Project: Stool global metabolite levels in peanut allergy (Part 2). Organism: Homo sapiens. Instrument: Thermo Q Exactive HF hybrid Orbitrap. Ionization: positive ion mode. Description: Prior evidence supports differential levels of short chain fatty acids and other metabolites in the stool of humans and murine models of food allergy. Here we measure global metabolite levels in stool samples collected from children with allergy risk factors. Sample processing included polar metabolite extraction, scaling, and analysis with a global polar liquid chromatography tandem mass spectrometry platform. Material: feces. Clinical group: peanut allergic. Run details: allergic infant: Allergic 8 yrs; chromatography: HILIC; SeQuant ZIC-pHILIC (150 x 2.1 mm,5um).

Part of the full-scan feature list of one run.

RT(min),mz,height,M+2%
3.16,198.1495,1.2e5,-
3.16,826.5005,1.2e5,-
3.16,378.2380,1.1e5,-
3.16,740.4634,1.1e5,-
3.20,482.3093,6.7e5,-
3.20,606.3687,6.4e5,-
3.20,672.4092,5.0e5,-
3.20,399.2466,4.2e5,-
3.20,716.4366,4.0e5,-
3.20,344.2542,3.8e5,-
3.20,341.3061,3.7e5,-
3.20,383.3171,3.5e5,-
3.20,178.0360,2.5e5,-
3.20,738.4473,2.4e5,-
3.20,202.1229,2.3e5,-
3.20,422.2421,2.1e5,-
3.20,548.3461,2.1e5,-
3.20,406.3184,1.7e5,-
3.20,443.2755,1.4e5,-
3.20,221.1540,1.2e5,-
3.20,437.3024,1.2e5,-
3.23,194.1179,7.1e5,-
3.23,584.3546,5.1e5,-
3.23,454.2941,3.7e5,-
3.23,211.1333,3.4e5,-
3.23,736.4336,3.1e5,-
3.23,692.4119,3.0e5,-
3.23,377.2322,2.9e5,-
3.23,526.3309,2.7e5,-
3.23,422.2458,2.4e5,-
3.23,696.4378,2.2e5,-
3.23,782.4738,2.0e5,-
3.23,439.2821,2.0e5,-
3.23,563.3530,1.9e5,-
3.23,609.3867,1.7e5,-
3.23,625.3634,1.6e5,-
3.23,498.3099,1.6e5,-
3.23,512.9848,1.6e5,-
3.23,88.0222,1.5e5,-
3.23,480.3115,1.3e5,-
3.23,479.3368,1.2e5,-
3.23,220.0461,1.2e5,-
3.23,335.1607,1.2e5,-
3.26,584.3605,6.9e5,-
3.26,504.3228,5.4e5,-
3.26,694.4235,4.6e5,-
3.26,652.4099,4.2e5,-
3.26,562.3411,3.6e5,-
3.26,440.2757,2.8e5,-
3.26,760.9634,2.5e5,-
3.26,780.4595,2.3e5,-
3.26,379.2508,2.2e5,-
3.26,357.2362,2.1e5,-
3.26,443.2715,1.8e5,-
3.26,353.1910,1.7e5,-
3.26,353.1883,1.7e5,-
3.26,88.0763,1.6e5,-
3.26,427.2662,1.6e5,-
3.26,625.3576,1.4e5,-
3.26,496.3373,1.2e5,-
3.26,452.2772,1.1e5,-
3.28,210.1128,6.8e5,-
3.28,438.7804,6.5e5,-
3.28,416.7672,5.5e5,-
3.28,652.4160,3.5e5,-
3.28,440.2801,2.7e5,-
3.28,335.1963,1.9e5,-
3.28,215.0964,1.6e5,-
3.28,548.3500,1.6e5,-
3.28,417.2687,1.5e5,-
3.28,497.3448,1.5e5,-
3.28,328.2331,1.3e5,-
3.31,628.3820,7.8e5,-
3.31,608.3868,6.1e5,-
3.31,628.8827,5.9e5,-
3.31,560.3267,5.8e5,-
3.31,606.3739,5.7e5,-
3.31,726.4470,5.4e5,-
3.31,648.3810,5.3e5,-
3.31,604.3547,5.2e5,-
3.31,650.8990,4.9e5,-
3.31,518.3159,4.9e5,-
3.31,770.4759,4.9e5,-
3.31,321.2169,4.7e5,-
3.31,504.3180,4.3e5,-
3.31,319.2022,3.6e5,-
3.31,692.4073,3.5e5,-
3.31,565.3613,2.8e5,-
3.31,496.3018,2.7e5,-
3.31,814.5008,2.4e5,-
3.31,858.5273,2.4e5,-
3.31,330.2401,2.1e5,-
3.31,902.5535,2.0e5,-
3.31,379.2479,1.7e5,-
3.31,282.0736,1.6e5,-
3.31,242.1390,1.5e5,-
3.31,514.3760,1.3e5,-
3.31,335.1598,1.2e5,-
3.34,460.7943,7.2e5,-
3.34,482.3052,7.2e5,-
3.34,372.2404,6.7e5,-
3.34,682.4240,6.0e5,-
3.34,516.3011,5.7e5,-
3.34,540.3337,5.7e5,-
3.34,562.3474,5.2e5,-
3.34,619.3465,5.1e5,-
3.34,560.3309,5.0e5,-
3.34,394.7545,4.5e5,-
3.34,214.1440,4.5e5,-
3.34,638.3947,4.1e5,-
3.34,465.3720,3.3e5,-
3.34,584.8571,3.2e5,-
3.34,418.2126,3.0e5,-
3.34,472.2747,3.0e5,-
3.34,562.8432,3.0e5,-
3.34,496.3074,2.9e5,-
3.34,375.2889,2.8e5,-
3.34,175.0903,2.7e5,-
3.34,526.3374,2.4e5,-
3.34,324.0833,2.1e5,-
3.34,738.9532,2.0e5,-
3.34,494.2930,1.8e5,-
3.34,542.3352,1.7e5,-
3.34,497.3497,1.7e5,-
3.34,373.2736,1.6e5,-
3.34,244.1909,1.3e5,-
3.34,299.1859,1.3e5,-
3.34,440.3725,1.2e5,-
3.34,420.2961,1.2e5,-
3.37,785.5943,6.0e5,20
3.37,465.3678,3.6e5,-
3.37,608.3906,3.0e5,-
3.37,595.0884,2.7e5,-
3.37,421.2576,2.1e5,-
3.37,307.1035,2.0e5,-
3.37,629.3901,1.8e5,-
3.37,617.3302,1.6e5,-
3.37,454.3914,1.6e5,-
3.37,350.2286,1.4e5,-
3.37,184.1335,1.4e5,-
3.40,223.1443,4.4e5,-
3.40,540.3292,4.0e5,-
3.40,472.2781,3.7e5,-
3.40,329.1832,3.6e5,-
3.40,594.3740,3.4e5,-
3.40,518.3211,3.2e5,-
3.40,330.2380,2.9e5,-
3.40,672.4143,2.8e5,-
3.40,595.6166,2.5e5,-
3.40,233.1109,2.5e5,-
3.40,304.1733,1.6e5,-
3.40,122.0967,1.5e5,-
3.40,399.2284,1.3e5,-
3.40,351.1909,1.2e5,-
3.43,182.1179,5.6e5,-
3.43,339.3099,2.7e5,-
3.43,694.9281,2.5e5,-
3.43,120.0810,2.4e5,-
3.43,234.1340,2.2e5,-
3.43,620.3489,2.0e5,-
3.43,611.3806,1.9e5,-
3.43,370.2977,1.6e5,-
3.43,269.1753,1.3e5,-
3.43,350.2076,1.3e5,-
3.43,210.1702,1.3e5,-
3.43,353.2062,1.3e5,-
3.43,716.4401,1.2e5,-
3.43,452.3099,1.2e5,-
3.46,591.3173,5.9e5,-
3.46,234.1161,5.1e5,-
3.46,203.1396,2.7e5,-
3.46,179.0641,2.3e5,-
3.46,474.2895,2.0e5,-
3.46,428.2493,1.9e5,-
3.46,563.3466,1.9e5,-
3.46,352.3227,1.4e5,-
3.46,294.1697,1.1e5,-
3.49,159.1132,7.7e5,-
3.49,591.3217,6.1e5,-
3.49,156.1388,5.1e5,-
3.49,316.2229,4.7e5,-
3.49,172.1337,3.6e5,-
3.49,293.1502,2.7e5,-
3.49,329.1093,2.7e5,-
3.49,346.2586,2.4e5,-
3.49,293.1849,2.2e5,-
3.49,346.2331,1.9e5,-
3.49,353.2085,1.5e5,-
3.49,550.3409,1.5e5,-
3.49,424.3039,1.3e5,-
3.49,276.1228,1.3e5,-
3.49,342.2386,1.2e5,-
3.49,275.1384,1.2e5,-
3.49,285.1806,1.1e5,-
3.53,611.3423,6.3e5,-
3.53,263.1429,4.9e5,-
3.53,346.1636,4.1e5,-
3.53,155.0708,2.8e5,-
3.53,142.1233,2.2e5,-
3.53,426.3242,1.8e5,-
3.53,166.0503,1.7e5,-
3.53,262.1642,1.6e5,-
3.53,324.1911,1.6e5,-
3.53,410.2886,1.5e5,-
3.53,327.2161,1.4e5,-
3.53,197.1287,1.4e5,-
3.53,232.1544,1.4e5,-
3.53,291.1710,1.3e5,-
3.53,443.2982,1.3e5,-
3.53,338.2081,1.2e5,-
3.53,452.3156,1.1e5,-
3.53,204.0689,1.1e5,-
3.53,289.1556,1.1e5,-
3.55,227.1283,7.7e5,-
3.55,302.1966,7.2e5,-
3.55,613.3605,7.1e5,-
3.55,611.3476,6.9e5,-
3.55,239.1495,6.5e5,-
3.55,196.1449,5.8e5,-
3.55,302.2063,4.6e5,-
3.55,263.1406,3.8e5,-
3.55,218.1389,3.5e5,-
3.55,332.2177,3.3e5,-
3.55,266.1388,3.3e5,-
3.55,346.1671,3.1e5,-
3.55,362.2527,3.1e5,-
3.55,609.3263,3.0e5,-
3.55,292.1653,2.9e5,-
3.55,170.1180,2.4e5,-
3.55,426.3194,2.4e5,-
3.55,258.1347,2.3e5,-
3.55,305.1497,2.3e5,-
3.55,337.1750,1.9e5,-
3.55,337.1774,1.8e5,-
3.55,336.1912,1.8e5,-
3.55,239.1640,1.8e5,-
3.55,201.1126,1.7e5,-
3.55,318.2270,1.7e5,-
3.55,167.1071,1.7e5,-
3.55,213.1490,1.6e5,-
3.55,347.2415,1.6e5,-
3.55,136.0761,1.6e5,-
3.55,310.1829,1.6e5,-
3.55,230.1388,1.5e5,-
3.55,200.1285,1.4e5,-
3.55,273.1805,1.3e5,-
3.55,289.1538,1.2e5,-
3.55,224.1276,1.2e5,-
3.55,627.3401,1.2e5,-
3.55,293.2115,1.2e5,-
3.55,126.0917,1.1e5,-
3.55,280.1558,1.1e5,-
3.55,279.1342,1.1e5,-
3.55,211.1443,1.1e5,-
3.55,233.1281,1.1e5,-
3.55,357.2006,1.1e5,-
3.59,307.1663,7.9e5,-
3.59,164.0711,4.3e5,-
3.59,187.1445,3.7e5,-
3.59,209.1176,3.6e5,-
3.59,196.0973,3.4e5,-
3.59,302.2088,3.3e5,-
3.59,166.0867,2.9e5,-
3.59,120.0813,2.8e5,-
3.59,267.1350,2.1e5,-
3.59,607.3143,1.9e5,-
3.59,326.1776,1.8e5,-
3.59,253.1538,1.7e5,-
3.59,168.1023,1.7e5,-
3.59,258.1327,1.5e5,-
3.59,328.2217,1.4e5,-
3.59,776.4611,1.3e5,-
3.59,185.1176,1.3e5,-
3.59,645.3510,1.2e5,-
3.59,774.4427,1.2e5,-
3.59,271.1645,1.1e5,-
3.59,357.2041,1.1e5,-
3.62,186.1129,6.8e5,-
3.62,470.2633,3.6e5,-
3.62,273.1246,3.3e5,-
3.62,273.1225,3.1e5,-
3.62,246.1710,2.1e5,-
3.62,472.2840,1.8e5,-
3.62,486.2209,1.2e5,-
3.65,470.2678,2.5e5,-
3.65,144.0661,2.3e5,-
3.65,372.3127,1.2e5,-
3.65,240.1437,1.2e5,-
3.68,192.1599,7.2e5,-
3.68,173.0747,1.8e5,-
3.68,354.1434,1.8e5,-
3.68,152.0711,1.4e5,-
3.68,249.1245,1.2e5,-
3.68,486.2707,1.1e5,-
3.71,252.1223,2.4e5,-
3.71,249.1277,1.5e5,-
3.73,195.1230,8.3e5,-
3.73,185.1289,7.6e5,-
3.73,134.0605,3.9e5,-
3.73,118.0869,3.5e5,-
3.73,256.1764,3.3e5,-
3.73,204.1235,2.8e5,-
3.73,470.2321,2.0e5,-
3.73,158.1541,1.8e5,-
3.73,227.1288,1.1e5,-
3.73,173.0750,1.1e5,-
3.76,229.1545,5.2e5,-
3.76,167.0820,3.7e5,-
3.76,165.0485,2.6e5,-
3.76,189.1320,2.5e5,-
3.76,236.0928,2.3e5,-
3.76,258.1501,2.2e5,-
3.76,244.0962,1.7e5,-
3.76,195.1137,1.6e5,-
3.76,196.1452,1.5e5,-
3.79,142.0867,2.4e5,-
3.79,336.2913,1.8e5,-
3.79,220.1011,1.2e5,-
3.81,86.0971,7.1e5,-
3.81,88.0763,1.8e5,-
3.84,171.1131,4.1e5,-
3.84,182.1292,3.9e5,-
3.84,252.1228,3.9e5,-
3.84,210.0765,3.5e5,-
3.84,103.0871,3.5e5,-
3.84,144.9826,3.0e5,-
3.84,152.0169,2.9e5,-
3.84,184.0972,2.8e5,-
3.84,198.0529,2.7e5,-
3.84,252.1350,2.4e5,-
3.84,164.1074,1.9e5,-
3.84,209.1178,1.8e5,-
3.84,222.1135,1.7e5,-
3.84,236.0909,1.7e5,-
3.84,200.0917,1.6e5,-
3.84,230.1396,1.5e5,-
3.84,139.0183,1.4e5,-
3.86,158.0820,1.7e5,-
3.91,135.1020,5.6e5,-
3.91,210.0764,3.1e5,-
3.91,100.0940,3.0e5,-
3.91,176.0709,2.9e5,-
3.91,146.9807,1.7e5,-
3.91,193.1229,1.4e5,-
3.91,354.1462,1.2e5,-
3.91,212.1289,1.1e5,-
3.93,244.0981,1.8e5,-
3.93,195.1130,1.5e5,-
3.93,181.0265,1.3e5,-
3.93,213.1238,1.2e5,-
3.95,100.0584,7.5e5,-
3.95,252.1334,2.3e5,-
3.95,288.1063,2.2e5,-
3.95,257.0909,1.5e5,-
3.97,174.0553,5.0e5,-
3.97,305.1872,4.9e5,-
3.97,100.0572,4.0e5,-
3.97,236.1123,2.5e5,-
3.97,140.0344,2.1e5,-
3.97,201.0761,2.1e5,-
3.97,209.1290,1.8e5,-
3.97,203.1392,1.6e5,-
3.97,90.0919,1.6e5,-
3.97,284.1954,1.5e5,-
3.97,174.0586,1.3e5,-
3.97,280.1166,1.2e5,-
4.00,254.1505,6.6e5,-
4.00,325.1767,5.1e5,-
4.00,470.2273,2.6e5,-
4.00,213.0988,2.4e5,-
4.00,126.0919,1.9e5,-
4.00,230.1394,1.4e5,-
4.00,257.0886,1.2e5,-
4.00,389.3454,1.2e5,-
4.00,264.0875,1.2e5,-
4.02,271.0799,2.1e5,-
4.02,288.1085,1.8e5,-
4.02,172.0967,1.5e5,-
4.02,338.3426,1.2e5,-
4.02,596.3480,1.2e5,-
4.02,274.1274,1.1e5,-
4.04,101.0732,6.9e5,-
4.04,273.1792,6.2e5,-
4.04,180.1022,4.1e5,-
4.04,194.0810,3.1e5,-
4.04,140.0346,2.4e5,-
4.04,232.1176,1.9e5,-
4.04,271.0825,1.8e5,-
4.04,308.1506,1.7e5,-
4.04,309.0881,1.7e5,-
4.04,245.1488,1.7e5,-
4.04,89.1079,1.7e5,-
4.04,324.1455,1.3e5,-
4.04,180.1595,1.3e5,-
4.04,240.1345,1.2e5,-
4.04,138.0917,1.2e5,-
4.04,188.1642,1.2e5,-
4.04,312.1430,1.1e5,-
4.07,99.8386,5.5e5,-
4.07,354.2982,4.1e5,-
